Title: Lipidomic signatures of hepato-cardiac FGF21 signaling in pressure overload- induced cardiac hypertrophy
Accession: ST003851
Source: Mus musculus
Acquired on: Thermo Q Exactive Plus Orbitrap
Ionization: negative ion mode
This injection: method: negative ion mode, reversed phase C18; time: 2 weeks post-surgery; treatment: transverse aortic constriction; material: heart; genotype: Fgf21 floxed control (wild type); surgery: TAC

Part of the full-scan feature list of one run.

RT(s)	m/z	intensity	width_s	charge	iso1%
926	241.0102	7.6e4	10	-	-
926	222.9994	6.9e4	10	-	-
927	201.8582	1.2e5	8	-	-
927	351.0090	6.5e4	7	-	-
928	1461.9806	2.3e5	7	1	93
928	258.9008	1.6e5	7	-	-
928	473.2829	1.5e5	11	1	32
928	259.0011	1.1e5	9	-	-
928	212.9101	1.1e5	7	-	-
928	233.0038	7.2e4	8	-	-
928	293.1762	1.6e5	12	-	-
928	207.1382	7.2e4	8	-	-
929	218.9879	9.7e4	10	-	-
929	487.0202	8.6e4	11	-	-
929	323.0139	8.1e4	8	-	-
929	291.0074	7.9e4	11	-	-
929	481.3328	7.0e4	34	-	-
929	204.9885	7.0e4	7	-	-
929	234.8195	6.5e4	7	-	-
931	724.6831	6.4e4	3	-	-
932	711.4793	1.8e5	5	2	112
932	1478.9407	1.2e5	6	1	96
933	1455.9645	3.0e5	5	1	92
933	1213.3649	8.7e4	2	-	-
933	1481.9829	2.0e5	5	1	80
933	1427.9792	1.2e5	6	-	-
933	697.4821	6.6e4	10	-	-
934	1478.4390	1.6e5	4	1	81
934	920.7722	1.6e5	3	-	-
935	831.4592	2.1e5	7	1	64
935	674.4855	1.0e5	3	-	-
935	723.4975	7.6e4	5	-	-
935	232.9617	2.1e5	7	-	-
935	834.4782	9.0e4	6	-	-
936	946.7879	2.8e5	4	1	71
936	846.7562	8.6e4	4	-	-
937	833.4750	1.5e5	6	-	-
937	1163.3492	6.4e4	4	-	-
937	736.4883	7.5e4	4	-	-
939	749.4948	1.8e5	6	2	111
939	1187.8554	7.3e4	3	1	84
940	222.8838	3.3e5	11	-	-
940	1411.9662	1.8e5	6	1	82
941	762.5034	7.0e4	7	2	140
942	1198.8797	2.1e5	6	1	72
942	218.9880	9.0e4	9	-	-
942	1224.8949	1.4e5	6	1	75
943	862.6857	1.4e5	4	1	59
946	258.9009	1.7e5	11	-	-
946	201.8582	1.4e5	11	-	-
946	212.9102	1.3e5	10	-	-
946	469.0295	8.2e4	17	-	-
946	437.0235	7.5e4	12	-	-
946	1407.9716	2.6e5	5	1	73
946	259.0011	1.1e5	19	-	-
946	323.0138	7.9e4	24	-	-
946	387.0268	7.6e4	10	-	-
946	1373.9503	7.3e4	6	1	74
947	1433.9866	1.5e5	6	1	74
947	355.0203	1.1e5	19	-	-
947	805.6245	6.8e4	31	-	-
947	465.0181	6.6e4	150	-	-
947	1242.9049	8.8e4	7	1	72
948	519.0268	6.5e4	24	-	-
949	1457.9832	2.3e5	6	1	87
949	712.4875	1.6e5	5	2	86
949	1189.8698	7.5e4	2	2	105
950	1177.3653	7.5e4	3	-	-
950	1480.9550	6.7e4	8	2	111
953	1484.0006	2.0e5	9	1	108
953	405.0172	8.8e4	180	-	-
953	583.0397	7.1e4	122	-	-
953	371.0155	6.8e4	11	-	-
956	833.4751	6.5e4	8	1	48
957	712.4873	9.0e4	3	-	-
957	1177.8700	8.6e4	5	2	95
958	724.4875	1.3e5	7	2	115
958	1413.9822	1.1e5	9	1	120
958	723.9817	8.8e4	5	-	-
958	750.5031	8.5e4	5	2	79
958	1439.9974	2.7e5	7	1	83
958	948.8039	1.6e5	4	1	60
958	751.5107	1.5e5	5	2	69
959	1100.8275	1.3e5	8	1	67
959	733.0050	8.5e4	5	-	-
960	723.4802	8.2e4	6	-	-
960	1190.3737	8.1e4	3	2	88
961	974.8197	2.0e5	4	1	71
961	732.5036	7.6e4	5	-	-
962	194.9050	7.3e4	5	-	-
962	243.9529	6.3e4	6	-	-
962	186.1027	3.3e5	148	-	-
962	1492.0286	6.9e4	8	1	90
962	243.8992	6.4e4	6	-	-
963	1226.9106	1.8e5	6	1	98
963	153.8673	7.1e4	7	-	-
964	1409.9870	1.5e5	6	1	86
964	207.1383	9.3e4	18	-	-
967	1436.0020	1.6e5	9	1	90
967	415.0216	6.3e4	28	-	-
970	1486.0175	1.9e5	6	1	84
970	740.0131	1.5e5	4	-	-
972	988.8359	8.4e4	3	1	84
975	1442.0131	1.4e5	9	1	99
975	311.1639	8.9e4	17	-	-
976	178.8577	1.1e5	6	-	-
976	1415.9980	1.0e5	8	1	77
976	1468.0273	7.3e4	10	1	86
977	739.5113	3.4e5	6	2	82
977	726.5031	3.0e5	6	2	74
977	713.4958	1.7e5	6	2	119
977	738.5035	1.6e5	5	2	94
977	242.1761	1.5e5	9	-	-
977	752.5185	1.3e5	6	2	93
977	177.8589	9.7e4	11	-	-
977	199.8501	9.7e4	5	-	-
977	213.8792	9.0e4	7	-	-
977	177.9021	8.9e4	5	-	-
977	164.8880	8.3e4	7	-	-
977	1179.8853	7.7e4	5	-	-
977	747.4807	7.3e4	5	2	130
977	182.8606	7.3e4	10	-	-
977	343.8535	7.0e4	10	-	-
977	700.4876	7.0e4	4	2	104
977	734.0133	6.8e4	4	-	-
977	737.4955	6.8e4	5	-	-
977	1166.8785	6.6e4	4	2	90
978	172.8292	3.4e5	5	-	-
978	191.8576	2.9e5	5	-	-
978	259.9011	2.7e5	6	-	-
978	244.8971	2.5e5	5	-	-
978	218.8753	2.5e5	5	-	-
978	162.8413	2.3e5	5	-	-
978	202.8564	2.1e5	6	-	-
978	194.9050	2.1e5	8	-	-
978	723.4802	1.9e5	5	2	106
978	164.8384	1.8e5	6	-	-
978	219.8747	1.8e5	6	-	-
978	342.8558	1.7e5	7	-	-
978	174.8280	1.5e5	5	-	-
978	180.8585	1.5e5	11	-	-
978	341.8581	1.5e5	10	-	-
978	172.8309	1.5e5	5	-	-
978	194.8526	1.4e5	5	-	-
978	197.8514	1.3e5	5	-	-
978	220.8725	1.3e5	6	-	-
978	256.9064	1.2e5	6	-	-
978	196.9007	1.2e5	6	-	-
978	191.8558	1.2e5	7	-	-
978	193.8529	1.1e5	6	-	-
978	218.8771	1.1e5	7	-	-
978	340.8602	1.1e5	7	-	-
978	183.8969	1.0e5	7	-	-
978	195.8544	1.0e5	7	-	-
978	173.8681	1.0e5	5	-	-
978	261.9144	1.0e5	7	-	-
978	720.5030	9.5e4	5	2	74
978	240.8707	8.9e4	6	-	-
978	164.8367	8.8e4	7	-	-
978	166.8338	8.6e4	6	-	-
978	275.1658	8.2e4	5	-	-
978	247.8923	8.0e4	6	-	-
978	174.8264	7.3e4	7	-	-
978	166.8354	7.0e4	4	-	-
978	175.8651	6.9e4	5	-	-
978	198.9035	6.8e4	4	-	-
978	213.9104	6.5e4	7	-	-
979	171.8842	2.0e5	5	-	-
979	174.8599	8.8e4	11	-	-
979	340.2040	6.9e4	17	-	-
979	173.8813	6.7e4	5	-	-
980	156.9798	2.1e5	78	-	-
980	199.8504	1.3e5	5	-	-
980	312.1727	8.7e4	35	-	-
981	673.4824	1.3e5	147	-	-
981	976.8357	3.2e5	4	1	79
981	701.4957	1.6e5	5	2	80
981	178.8578	9.6e4	4	-	-
981	179.8591	6.6e4	10	-	-
982	1425.9801	1.5e5	7	1	102
982	1438.0181	9.9e4	6	1	62
983	1002.8514	1.0e5	8	1	83
985	1457.0317	2.8e5	11	1	47
989	153.8674	3.1e5	23	-	-
989	1483.0469	1.5e5	11	1	42
991	155.8644	2.3e5	21	-	-
991	277.8749	2.2e5	18	-	-
991	197.8071	1.8e5	8	-	-
991	1418.0124	9.7e4	7	1	78
992	990.8516	1.5e5	3	-	-
992	902.8200	1.0e5	4	1	83
992	280.9141	8.9e4	5	-	-
994	222.8403	9.3e4	7	-	-
996	160.9727	1.4e5	78	-	-
996	699.4979	6.7e4	33	-	-
996	337.0300	6.5e4	56	-	-
996	342.8557	3.0e5	5	-	-
996	341.8580	2.4e5	7	-	-
996	198.9410	2.2e5	33	-	-
996	164.8383	2.0e5	7	-	-
996	191.8559	1.7e5	16	-	-
996	215.0919	1.5e5	7	-	-
996	723.4795	1.4e5	5	2	100
996	159.9776	1.4e5	110	-	-
996	753.5259	8.8e4	4	2	107
996	243.1601	8.8e4	14	-	-
996	160.8915	8.5e4	7	-	-
996	194.9050	8.5e4	5	-	-
996	324.7953	8.0e4	6	-	-
996	173.9251	7.4e4	5	-	-
996	215.1283	7.4e4	9	-	-
996	229.1077	7.3e4	9	-	-
996	714.5030	7.1e4	4	2	82
996	273.1348	7.0e4	20	-	-
996	323.8851	6.9e4	4	-	-
996	257.1395	6.6e4	6	-	-
996	229.9007	6.3e4	12	-	-
997	202.9388	3.1e5	8	-	-
997	173.8680	2.8e5	5	-	-
997	242.1761	2.7e5	5	-	-
997	201.9400	2.5e5	18	-	-
997	293.1763	2.4e5	53	-	-
997	183.8969	2.4e5	5	-	-
997	174.8279	2.4e5	7	-	-
997	197.9623	2.3e5	5	-	-
997	187.0966	2.1e5	5	-	-
997	162.8413	2.1e5	7	-	-
997	261.9143	2.0e5	5	-	-
997	175.8650	1.8e5	5	-	-
997	206.9417	1.6e5	11	-	-
997	340.8601	1.6e5	7	-	-
997	173.0808	1.6e5	7	-	-
997	275.1657	1.4e5	5	-	-
997	174.8261	1.3e5	6	-	-
997	173.0444	1.3e5	5	-	-
997	156.8970	1.1e5	7	-	-
997	201.1124	1.1e5	7	-	-
997	159.0651	1.1e5	10	-	-
997	169.8303	1.1e5	5	-	-
997	343.8534	1.0e5	7	-	-
997	331.8294	1.0e5	5	-	-
997	322.7982	9.8e4	6	-	-
997	166.8338	9.4e4	6	-	-
997	162.8923	9.4e4	13	-	-
997	164.8367	9.2e4	6	-	-
997	196.9006	9.1e4	5	-	-
997	259.1188	9.0e4	11	-	-
997	245.1029	9.0e4	10	-	-
997	701.4950	8.8e4	5	-	-
997	200.8872	8.8e4	7	-	-
997	164.8880	8.7e4	8	-	-
997	251.8853	8.6e4	7	-	-
997	176.8250	8.4e4	8	-	-
997	185.8940	8.2e4	5	-	-
997	201.0760	7.8e4	11	-	-
997	741.0199	7.5e4	7	-	-
997	194.9234	7.4e4	11	-	-
997	308.9983	7.3e4	105	-	-
997	223.9841	6.9e4	7	-	-
997	183.9162	6.6e4	13	-	-
998	218.8769	2.8e5	9	-	-
998	220.8725	2.4e5	16	-	-
998	332.8274	1.3e5	7	-	-
998	240.8707	8.4e4	9	-	-
998	202.8623	8.2e4	13	-	-
998	182.9184	8.1e4	15	-	-
998	878.5932	6.4e4	11	-	-
999	215.8454	1.7e5	57	-	-
999	193.8528	1.6e5	9	-	-
1000	236.8167	1.7e5	9	-	-
1000	235.8198	1.2e5	10	-	-
1000	185.9102	1.1e5	11	-	-
1000	419.0331	7.0e4	105	-	-
1001	1433.0314	8.5e4	6	1	51
1002	241.0104	8.8e4	150	-	-
1003	1004.8668	2.1e5	3	1	69
1004	226.9945	9.2e4	170	-	-
1004	224.8810	1.3e5	6	-	-
1004	256.8331	9.4e4	8	-	-
1004	211.8192	6.3e4	8	-	-
1005	183.9257	2.3e5	4	-	-
1005	280.9141	1.7e5	6	-	-
1005	356.9151	8.0e4	10	-	-
1005	276.9236	8.6e4	29	-	-
1005	1458.0429	8.1e4	8	1	71
1005	231.8013	7.4e4	15	-	-
1005	278.8751	6.3e4	55	-	-
1006	200.8506	7.5e4	14	-	-
1006	200.1185	7.1e4	123	-	-
1008	433.0120	6.7e4	79	-	-
1008	455.0142	6.5e4	154	-	-
1009	218.9881	1.2e5	71	-	-
1009	402.8814	8.1e4	20	-	-
1009	279.8721	8.0e4	71	-	-
1010	220.8324	1.0e5	45	-	-
1012	904.8357	1.5e5	4	1	70
1014	341.8849	1.5e5	43	-	-
1014	930.8516	1.4e5	4	1	68
1014	185.9102	1.3e5	10	-	-
1015	217.9004	2.5e5	9	-	-
1015	229.8042	1.4e5	10	-	-
1015	294.9506	1.2e5	7	-	-
1015	349.8173	6.6e4	11	-	-
1015	218.8769	3.1e5	8	-	-
1015	174.8279	2.5e5	7	-	-
1015	342.8557	2.0e5	7	-	-
1015	174.8262	1.4e5	5	-	-
1015	241.8564	1.0e5	7	-	-
1015	331.8295	9.7e4	7	-	-
1015	159.8927	9.2e4	9	-	-
1015	391.0020	7.9e4	47	-	-
1015	156.8937	7.6e4	5	-	-
1015	243.8535	7.4e4	7	-	-
1015	177.8590	7.3e4	8	-	-
1015	189.0072	6.8e4	12	-	-
1015	166.8354	6.7e4	7	-	-
1016	220.8725	3.2e5	7	-	-
1016	197.9623	2.7e5	5	-	-
1016	202.8564	2.7e5	12	-	-
1016	162.8413	2.1e5	6	-	-
1016	183.8969	2.1e5	5	-	-
1016	256.9064	2.0e5	9	-	-
1016	341.8579	1.9e5	7	-	-
1016	312.7695	1.7e5	8	-	-
1016	173.8680	1.6e5	6	-	-
1016	203.9402	1.6e5	37	-	-
1016	340.8601	1.5e5	6	-	-
1016	261.9143	1.5e5	5	-	-
1016	156.8970	1.3e5	6	-	-
1016	332.8272	1.2e5	6	-	-
1016	723.4797	1.1e5	5	2	79
1016	169.8303	1.0e5	5	-	-
1016	206.9719	9.0e4	13	-	-
1016	166.8338	8.5e4	4	-	-
1016	240.8707	8.4e4	7	-	-
1016	343.8532	7.5e4	7	-	-
1016	301.9560	7.0e4	10	-	-
1016	329.9022	6.6e4	4	-	-
1017	314.8660	3.4e5	12	-	-
1017	193.8529	2.1e5	7	-	-
1017	191.8559	1.9e5	7	-	-
1017	164.8383	1.7e5	7	-	-
1017	226.9087	1.4e5	8	-	-
1017	268.8758	1.4e5	7	-	-
1017	213.9104	1.3e5	11	-	-
1017	373.0110	1.3e5	39	-	-
1017	244.9531	1.2e5	10	-	-
1017	287.8467	1.2e5	10	-	-
1017	275.1656	9.8e4	4	-	-
1017	213.8649	9.6e4	8	-	-
1017	199.8637	9.4e4	9	-	-
1017	251.8853	9.3e4	6	-	-
1017	175.8651	9.3e4	5	-	-
1017	322.7982	9.1e4	7	-	-
1017	339.7885	9.1e4	12	-	-
1017	289.8439	9.0e4	8	-	-
1017	351.0093	8.0e4	55	-	-
1017	164.8879	7.5e4	7	-	-
1017	162.9126	7.4e4	6	-	-
1017	383.0157	7.1e4	55	-	-
1017	232.8251	6.4e4	7	-	-
1018	210.9159	1.0e5	8	-	-
1018	200.8872	9.5e4	7	-	-
1018	228.9042	7.1e4	9	-	-
1018	209.8221	1.8e5	11	-	-
1018	314.7665	1.6e5	9	-	-
1018	314.8608	7.5e4	10	-	-
1018	183.9162	7.4e4	8	-	-
1018	338.9463	7.1e4	9	-	-
1018	358.9954	7.0e4	43	-	-
1018	295.8947	6.7e4	18	-	-
1019	316.8629	1.2e5	11	-	-
1019	226.8251	9.1e4	9	-	-
1019	423.0081	8.4e4	100	-	-
1019	227.9066	7.4e4	9	-	-
1019	356.9150	7.1e4	7	-	-
1019	341.7854	6.7e4	15	-	-
1020	199.8502	3.1e5	68	-	-
1020	222.8403	1.2e5	10	-	-
1020	341.9406	1.2e5	11	-	-
1020	246.8949	1.2e5	25	-	-
1020	326.8888	7.1e4	10	-	-
1020	188.9972	6.5e4	102	-	-
1020	277.8749	2.5e5	68	-	-
1020	157.8998	1.4e5	30	-	-
1020	276.9918	6.4e4	164	-	-
1021	273.0171	7.5e4	114	-	-
1022	401.8814	2.3e5	19	-	-
1022	918.8516	6.3e4	3	-	-
1024	283.7818	6.9e4	38	-	-
1026	221.8292	1.2e5	77	-	-
1030	218.9881	1.2e5	14	-	-
1031	932.8672	2.0e5	4	1	63
1034	183.9257	9.4e4	5	-	-
1035	167.8333	3.2e5	7	-	-
1035	191.8576	2.4e5	6	-	-
1035	218.8770	2.2e5	6	-	-
1035	193.8529	1.1e5	7	-	-
1035	244.9531	1.1e5	6	-	-
1035	162.8413	1.0e5	7	-	-
